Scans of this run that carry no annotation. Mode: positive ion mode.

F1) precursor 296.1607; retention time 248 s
m/z:
124.074, 285.158, 211.122, 125.081, 110.059, 136.074, 164.069, 225.137, 270.133, 212.127, 271.141, 283.141, 286.162, 269.127, 126.088, 96.079, 180.101, 224.131
Rel. Int.:
100, 91, 51, 35, 35, 33, 32, 26, 25, 24, 18, 18, 17, 14, 13, 11, 11, 10

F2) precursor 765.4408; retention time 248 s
m/z:
133.084, 89.058, 177.110, 87.043, 131.069, 137.058, 525.282, 762.401, 283.177, 569.308, 287.148, 481.256, 111.042, 134.088, 305.156, 175.095, 178.113, 371.226
Rel. Int.:
100, 57, 42, 13, 11, 9, 8, 8, 8, 7, 7, 7, 7, 7, 6, 6, 6, 6

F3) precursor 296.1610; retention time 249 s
m/z:
124.074, 285.158, 110.059, 164.069, 211.121, 125.082, 136.075, 225.137, 283.142, 212.129, 270.133, 271.141, 269.127, 180.100, 286.163, 126.088, 96.080, 226.143
Rel. Int.:
100, 99, 48, 47, 46, 41, 31, 26, 23, 21, 20, 20, 19, 15, 15, 14, 14, 10

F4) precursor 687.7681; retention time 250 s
m/z:
511.325, 392.911, 438.271, 475.295, 511.660, 133.084, 429.934, 401.249, 512.319, 512.652, 482.974, 483.311, 364.225, 484.300, 89.058, 355.888, 310.692, 483.968
Rel. Int.:
100, 97, 95, 78, 77, 69, 69, 67, 58, 57, 55, 53, 52, 50, 50, 48, 46, 46

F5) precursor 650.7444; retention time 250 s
m/z:
510.283, 570.308, 438.270, 474.302, 401.250, 475.296, 392.914, 355.888, 86.059, 379.232, 446.287, 133.084, 364.228, 310.693, 412.318, 446.944, 429.932, 346.883
Rel. Int.:
100, 95, 87, 82, 81, 76, 68, 63, 55, 51, 48, 47, 45, 45, 45, 43, 42, 42

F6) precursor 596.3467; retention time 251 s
m/z:
344.170, 345.174, 343.163, 470.261, 593.326, 468.245, 469.251, 594.330, 471.264, 346.178, 596.347
Rel. Int.:
100, 54, 47, 36, 21, 14, 14, 11, 10, 9, 8

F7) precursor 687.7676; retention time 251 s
m/z:
438.274, 392.912, 511.327, 511.659, 401.249, 429.935, 475.296, 482.975, 355.890, 483.968, 512.651, 310.692, 512.322, 133.084, 364.228, 511.992, 484.303, 483.308
Rel. Int.:
100, 85, 79, 78, 74, 71, 68, 61, 57, 55, 54, 51, 51, 51, 49, 47, 47, 46

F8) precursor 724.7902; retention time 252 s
m/z:
133.085, 89.058, 429.935, 438.271, 548.346, 177.111, 392.912, 520.332, 475.294, 548.681, 512.651, 519.998, 401.249, 466.959, 512.316, 520.990, 521.323, 718.784
Rel. Int.:
100, 52, 50, 47, 42, 42, 41, 40, 36, 36, 33, 32, 31, 28, 27, 26, 23, 22

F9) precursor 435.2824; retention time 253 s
m/z:
124.038, 123.054, 435.279, 125.095, 100.074, 125.042, 171.145, 97.101, 119.084, 131.081, 107.084, 83.085, 135.118, 161.131, 180.100, 124.073
Rel. Int.:
100, 60, 10, 9, 9, 6, 5, 4, 4, 4, 4, 4, 4, 3, 3, 3

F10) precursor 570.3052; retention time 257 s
m/z:
510.285, 412.318, 570.305, 353.176, 430.329, 394.308, 511.288, 463.248, 413.322, 255.209, 492.274, 472.339, 161.131, 454.328, 354.180, 365.281, 552.296, 395.310
Rel. Int.:
100, 91, 68, 54, 33, 31, 31, 30, 29, 26, 24, 23, 19, 16, 12, 11, 10, 10

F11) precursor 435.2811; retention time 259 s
m/z:
123.054, 124.038, 435.281, 109.099, 106.029, 125.041, 125.093, 107.084, 180.099, 95.085, 119.086, 137.094, 171.151, 121.098, 151.109, 138.090
Rel. Int.:
100, 45, 29, 6, 6, 5, 5, 4, 4, 4, 4, 4, 4, 4, 4, 3

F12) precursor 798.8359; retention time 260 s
m/z:
133.085, 466.957, 475.295, 438.271, 429.937, 89.058, 594.379, 177.111, 512.652, 594.043, 595.036, 549.339, 512.316, 549.673, 392.912, 503.980, 586.365, 558.012
Rel. Int.:
100, 64, 54, 52, 52, 51, 42, 42, 41, 40, 39, 38, 38, 35, 35, 29, 29, 29

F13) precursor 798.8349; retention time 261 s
m/z:
133.085, 475.294, 429.935, 594.376, 438.272, 512.650, 549.672, 512.317, 594.711, 466.956, 521.322, 89.059, 177.110, 595.034, 392.910, 549.341, 401.248, 595.367
Rel. Int.:
100, 98, 78, 75, 72, 70, 64, 59, 59, 57, 50, 45, 44, 43, 43, 39, 39, 38

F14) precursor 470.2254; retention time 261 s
m/z:
345.142, 346.145, 347.103, 180.100, 347.148, 468.302
Rel. Int.:
100, 24, 15, 6, 3, 3

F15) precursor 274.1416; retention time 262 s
m/z:
189.053, 123.043, 161.058, 147.043, 115.053, 133.063, 143.048, 171.043, 274.142, 190.057, 151.097, 152.105, 105.069, 119.047, 112.073
Rel. Int.:
100, 34, 28, 28, 22, 19, 19, 17, 17, 12, 11, 9, 4, 4, 4

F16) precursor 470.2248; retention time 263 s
m/z:
345.141, 347.103, 180.100, 346.145, 344.144, 468.301, 347.157, 343.163, 110.069, 287.129, 181.097, 129.092, 166.084, 327.131, 255.111, 136.075, 253.193, 303.172
Rel. Int.:
100, 33, 19, 18, 13, 11, 10, 8, 8, 6, 6, 5, 5, 5, 5, 4, 4, 4

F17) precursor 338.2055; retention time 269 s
m/z:
207.111, 338.204, 179.117, 137.067, 167.116, 151.121, 208.113, 151.086, 166.087, 125.072, 178.070, 180.120, 150.078, 336.246, 264.202, 152.093, 192.100, 124.078
Rel. Int.:
100, 98, 71, 33, 25, 20, 15, 10, 10, 9, 9, 9, 9, 7, 7, 6, 6, 6

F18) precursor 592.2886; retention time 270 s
m/z:
343.162, 532.266, 592.288, 344.167, 255.209, 533.267, 434.299, 485.229, 514.256, 412.317, 467.236, 574.276, 466.232, 345.172, 256.214, 468.242, 486.232, 394.307
Rel. Int.:
100, 59, 34, 33, 30, 16, 15, 14, 13, 7, 7, 7, 7, 6, 6, 5, 5, 5

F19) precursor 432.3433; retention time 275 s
m/z:
162.111, 414.335, 207.110, 415.337, 144.042, 432.346, 372.140, 309.120, 163.114, 146.025, 151.123, 179.116, 164.068, 244.135, 228.102, 130.063, 112.075, 123.053
Rel. Int.:
100, 41, 23, 15, 13, 12, 9, 9, 8, 8, 8, 7, 7, 7, 6, 6, 5, 5

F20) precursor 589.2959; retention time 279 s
m/z:
464.214, 465.220, 466.227, 589.297, 343.162, 348.204, 421.232, 406.208, 392.193, 346.188, 467.230, 299.137, 447.211, 405.201, 422.236, 407.212, 349.208, 333.181
Rel. Int.:
100, 90, 57, 31, 22, 21, 21, 19, 15, 12, 11, 11, 8, 8, 7, 5, 5, 5

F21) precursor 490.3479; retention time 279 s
m/z:
430.328, 273.219, 490.348, 431.331, 412.316, 383.291, 161.132, 255.209, 472.339, 384.297, 274.222, 413.319, 121.063, 161.094, 165.089, 473.339, 147.115, 432.334
Rel. Int.:
100, 45, 44, 32, 27, 26, 17, 15, 15, 9, 8, 8, 7, 6, 5, 5, 4, 4

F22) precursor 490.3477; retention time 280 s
m/z:
430.328, 490.348, 273.219, 431.331, 412.318, 383.292, 255.209, 472.338, 161.130, 413.321, 274.223, 384.295, 121.063, 473.341, 165.090, 432.332, 161.094, 147.115
Rel. Int.:
100, 52, 44, 32, 29, 26, 15, 15, 12, 9, 9, 8, 6, 6, 5, 5, 5, 4

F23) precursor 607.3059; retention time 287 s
m/z:
166.085, 148.074, 291.168, 273.158, 167.088, 168.100, 482.227, 180.100, 357.142, 292.171, 149.079, 274.162, 293.180, 299.137, 150.091, 483.224
Rel. Int.:
100, 34, 32, 20, 10, 8, 7, 7, 6, 6, 5, 4, 4, 4, 3, 3

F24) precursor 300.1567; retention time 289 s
m/z:
243.147, 169.063, 141.068, 215.068, 187.074, 197.058, 215.116, 131.048, 228.123, 230.140, 166.084, 229.131, 148.074, 226.121, 124.074, 170.067, 138.090, 213.100
Rel. Int.:
100, 66, 42, 24, 18, 17, 13, 12, 11, 11, 9, 8, 7, 7, 7, 7, 7, 6

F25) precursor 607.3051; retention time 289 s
m/z:
166.084, 303.167, 148.074, 180.099, 302.160, 291.167, 273.159, 301.153, 168.100, 287.141, 359.156, 299.137, 304.171, 243.146, 167.088, 482.221, 292.172, 303.131
Rel. Int.:
100, 68, 40, 39, 30, 24, 19, 17, 12, 10, 10, 10, 10, 10, 10, 8, 7, 7

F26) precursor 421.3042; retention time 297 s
m/z:
123.054, 421.307, 95.085, 124.036, 278.187, 135.114, 149.132, 195.088, 155.142, 351.228, 97.064, 109.100, 123.080, 124.057, 158.151, 106.025, 81.067, 353.245
Rel. Int.:
100, 14, 10, 8, 6, 6, 5, 5, 5, 5, 5, 5, 5, 4, 4, 4, 4, 4

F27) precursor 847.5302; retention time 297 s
m/z:
357.277, 358.280, 355.262, 339.266, 373.272, 133.084, 309.256, 356.265, 375.288, 89.059
Rel. Int.:
100, 27, 16, 10, 8, 6, 4, 4, 3, 3

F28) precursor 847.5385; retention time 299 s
m/z:
357.278, 358.282, 355.264, 339.268, 373.273, 133.085, 375.289, 356.265, 340.271, 359.285
Rel. Int.:
100, 26, 18, 9, 7, 4, 4, 3, 3, 3

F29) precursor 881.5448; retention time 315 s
m/z:
355.264, 373.275, 357.279, 356.268, 878.613, 374.278, 358.283, 879.616, 339.270, 391.287, 337.253, 375.286
Rel. Int.:
100, 77, 63, 26, 22, 19, 18, 12, 5, 4, 4, 4

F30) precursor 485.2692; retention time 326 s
m/z:
162.112, 426.196, 163.116, 324.162, 342.171
Rel. Int.:
100, 15, 11, 5, 3

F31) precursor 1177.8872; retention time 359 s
m/z:
357.280, 358.283, 375.290, 785.594, 786.597, 376.293, 339.269, 359.286, 767.583, 787.601, 393.300
Rel. Int.:
100, 42, 31, 25, 14, 8, 8, 5, 5, 4, 3

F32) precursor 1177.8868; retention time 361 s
m/z:
357.280, 358.283, 375.290, 785.593, 786.597, 339.269, 376.293, 359.286, 767.583, 787.600, 393.300
Rel. Int.:
100, 45, 33, 27, 15, 9, 9, 6, 5, 4, 3

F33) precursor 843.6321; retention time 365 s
m/z:
397.311, 415.322, 398.314, 416.325, 357.280, 399.317, 413.304, 358.282
Rel. Int.:
100, 66, 28, 20, 15, 4, 4, 3

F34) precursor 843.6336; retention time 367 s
m/z:
397.310, 415.321, 398.314, 416.324, 357.279, 399.317, 413.305, 417.329, 358.279
Rel. Int.:
100, 53, 27, 17, 15, 5, 5, 3, 3

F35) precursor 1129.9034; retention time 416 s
m/z:
359.295, 360.298, 341.285, 323.274, 342.288, 361.302
Rel. Int.:
100, 25, 13, 4, 3, 3

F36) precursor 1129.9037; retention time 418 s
m/z:
359.295, 360.299, 341.285, 323.275, 342.287, 177.164, 263.200, 361.298
Rel. Int.:
100, 25, 11, 4, 3, 3, 3, 3

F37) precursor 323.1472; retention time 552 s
m/z:
323.148, 284.295, 321.167, 60.044, 251.120, 235.126, 99.043, 193.082, 137.099, 191.071, 123.079, 263.160, 86.095, 173.095, 93.070, 238.882, 167.065, 109.103
Rel. Int.:
100, 29, 25, 19, 19, 18, 16, 16, 16, 14, 14, 12, 12, 12, 12, 12, 11, 11

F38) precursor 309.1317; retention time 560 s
m/z:
181.084, 251.127, 307.152, 309.132, 109.101, 179.065, 107.085, 137.059, 116.106, 121.065, 137.094, 137.131, 128.108, 95.049, 237.222, 139.113, 307.201, 123.112
Rel. Int.:
100, 92, 61, 60, 57, 54, 53, 45, 42, 42, 42, 39, 39, 36, 35, 35, 34, 34

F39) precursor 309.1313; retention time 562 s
m/z:
181.081, 307.151, 179.070, 249.148, 109.102, 123.081, 307.190, 133.100, 307.117, 123.043, 60.045, 309.133, 165.051, 135.082, 165.090, 223.095, 249.109, 97.064
Rel. Int.:
100, 88, 81, 80, 79, 70, 65, 63, 56, 55, 55, 52, 50, 45, 43, 42, 42, 41

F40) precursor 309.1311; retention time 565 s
m/z:
107.084, 181.084, 123.079, 307.153, 60.046, 251.121, 123.041, 249.112, 135.117, 109.101, 137.099, 237.111, 193.092, 109.061, 119.085, 137.008, 139.117
Rel. Int.:
100, 98, 82, 78, 75, 70, 65, 60, 58, 57, 53, 49, 45, 43, 43, 41, 41

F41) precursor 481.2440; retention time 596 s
m/z:
123.040, 237.110, 181.084, 193.085, 223.093, 235.131, 279.121, 137.056, 109.103, 251.125, 123.078, 163.073, 179.068, 293.137, 209.080, 97.063, 295.153, 121.063
Rel. Int.:
100, 66, 47, 45, 37, 36, 36, 34, 34, 32, 32, 32, 31, 30, 29, 29, 29, 27

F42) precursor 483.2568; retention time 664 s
m/z:
481.263, 123.041, 237.109, 295.154, 209.080, 181.083, 137.056, 195.099, 179.068, 121.063, 197.080, 251.127, 235.130, 221.117, 223.090, 483.264, 139.073, 177.090
Rel. Int.:
100, 33, 26, 21, 19, 16, 16, 15, 12, 12, 12, 11, 11, 10, 10, 10, 9, 9

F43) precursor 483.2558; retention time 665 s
m/z:
481.263, 123.041, 195.100, 237.111, 295.153, 181.083, 223.096, 483.261, 193.083, 137.057, 197.078, 235.130, 209.077, 121.061, 253.136, 309.168, 255.120, 353.196
Rel. Int.:
100, 25, 17, 16, 15, 13, 13, 13, 12, 12, 12, 11, 11, 10, 9, 9, 9, 9

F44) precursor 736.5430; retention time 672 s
m/z:
74.096, 123.040, 253.106, 255.121, 329.159, 137.056, 343.170, 193.086, 237.109, 271.115, 211.091, 269.133, 181.082, 195.097, 251.126, 209.076, 309.132, 387.200
Rel. Int.:
100, 28, 16, 15, 15, 14, 14, 13, 13, 13, 13, 12, 12, 12, 11, 11, 10, 10

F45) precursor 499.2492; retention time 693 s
m/z:
123.041, 181.084, 255.121, 209.079, 195.098, 137.057, 295.150, 223.094, 197.077, 237.109, 251.122, 193.083, 179.104, 165.052, 183.062, 235.130, 121.062, 499.249
Rel. Int.:
100, 71, 45, 45, 40, 40, 35, 35, 33, 33, 31, 30, 29, 27, 23, 21, 20, 19

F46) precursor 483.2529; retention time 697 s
m/z:
481.261, 123.041, 137.057, 181.083, 209.078, 237.111, 295.152, 223.092, 179.068, 179.104, 235.131, 183.060, 353.191, 195.101, 193.083, 267.118, 177.090, 277.140
Rel. Int.:
100, 30, 23, 22, 21, 20, 16, 16, 14, 13, 12, 10, 9, 9, 9, 9, 9, 9

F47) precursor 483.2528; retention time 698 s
m/z:
481.260, 123.041, 237.112, 181.085, 235.129, 223.094, 197.077, 251.126, 209.076, 137.057, 195.097, 177.088, 179.067, 193.082, 351.178, 267.120, 295.152, 253.109
Rel. Int.:
100, 31, 24, 15, 15, 14, 14, 14, 13, 13, 12, 11, 11, 10, 9, 8, 8, 8

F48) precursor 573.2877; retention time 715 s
m/z:
123.040, 137.057, 181.083, 195.098, 329.156, 255.120, 237.109, 197.078, 253.140, 570.320, 209.078, 571.466, 223.094, 193.082, 311.149, 571.308, 269.136, 295.151
Rel. Int.:
100, 60, 51, 40, 39, 39, 38, 31, 30, 29, 27, 26, 26, 24, 23, 23, 21, 21

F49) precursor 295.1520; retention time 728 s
m/z:
90.976, 158.963, 131.084, 74.096, 173.097, 97.065, 109.026, 116.061, 293.188, 129.066
Rel. Int.:
100, 36, 15, 13, 9, 8, 7, 6, 6, 6

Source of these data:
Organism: Homo sapiens
Mass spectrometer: maXis
Preparation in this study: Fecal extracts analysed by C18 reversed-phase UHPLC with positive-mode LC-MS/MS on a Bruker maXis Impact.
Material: feces
Time: baseline
Treatment: baseline before ketone supplementation
Method: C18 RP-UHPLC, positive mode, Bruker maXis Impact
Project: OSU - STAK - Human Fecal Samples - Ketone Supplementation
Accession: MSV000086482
